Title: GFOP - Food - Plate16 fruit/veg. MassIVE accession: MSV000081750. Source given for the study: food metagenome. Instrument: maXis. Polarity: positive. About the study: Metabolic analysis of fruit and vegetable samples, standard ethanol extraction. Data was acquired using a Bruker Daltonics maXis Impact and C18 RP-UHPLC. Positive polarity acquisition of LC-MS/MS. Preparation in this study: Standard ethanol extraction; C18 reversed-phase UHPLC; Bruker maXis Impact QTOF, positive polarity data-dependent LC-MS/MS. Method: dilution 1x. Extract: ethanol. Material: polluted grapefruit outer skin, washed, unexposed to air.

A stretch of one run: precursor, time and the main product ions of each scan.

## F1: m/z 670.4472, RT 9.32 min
97.1042	4
575.5031	17
576.5162	8
622.0307	6
667.4010	4
670.4528	100

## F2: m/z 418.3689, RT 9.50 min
121.0649	100
150.0924	10
152.1075	51
153.1130	5
298.3078	18
343.0823	6
361.0946	14
371.0757	8
389.0867	61
390.0895	17
404.1106	21
418.3696	69

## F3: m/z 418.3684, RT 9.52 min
121.0635	59
150.0904	11
152.1088	14
343.0808	6
346.0677	11
361.0908	12
374.0624	5
389.0877	100
390.0888	13
404.1126	23
418.3625	17

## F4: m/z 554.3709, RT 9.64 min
107.0867	3
119.0850	3
133.0965	3
145.0992	4
157.1024	3
161.1315	4
171.1138	3
185.1322	5
197.1322	6
551.4964	4
551.6294	7
552.4768	100
552.5771	3
554.3735	21

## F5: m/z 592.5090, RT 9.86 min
506.4745	7
507.4692	4
508.4814	2
589.4915	2
590.4988	9
592.5082	100

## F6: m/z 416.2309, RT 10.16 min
119.0826	4
174.9885	4
176.9690	4
179.0356	4
311.0227	4
328.0610	4
343.0772	5
361.0914	15
371.0721	5
374.0678	4
386.0990	7
389.0870	100
390.0917	9
404.1104	10

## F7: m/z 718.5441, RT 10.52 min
109.0994	4
148.9974	58
167.0080	4
239.2403	4
263.2341	4
313.2733	6
443.2640	5
467.2529	9
573.4830	6
575.5037	100
576.5080	30
577.5150	8
597.4871	46
598.4868	5

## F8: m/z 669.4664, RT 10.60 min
239.2367	4
549.4810	5
622.0276	5
667.4008	9
669.4692	100

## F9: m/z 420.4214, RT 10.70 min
123.1173	5
334.3507	6
336.3260	13
343.0773	6
346.0674	6
361.0939	21
364.3619	7
371.0804	8
389.0872	100
390.0894	17
402.4070	6
404.1080	14
405.1141	7
420.4195	59

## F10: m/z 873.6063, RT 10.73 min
117.0918	3
186.1236	6
389.2505	2
447.2949	3
505.3290	2
506.3274	2
563.3790	3
575.5062	2
621.4097	4
679.4621	3
737.4963	3
795.5336	2
871.3983	2
873.6040	100

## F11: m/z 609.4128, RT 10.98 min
121.0641	13
138.0918	11
409.2594	5
438.2812	5
447.2876	5
606.4948	8
607.4240	5
607.4948	7
607.5403	9
609.4124	100

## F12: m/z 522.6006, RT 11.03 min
270.3121	3
520.5804	13
522.5960	100
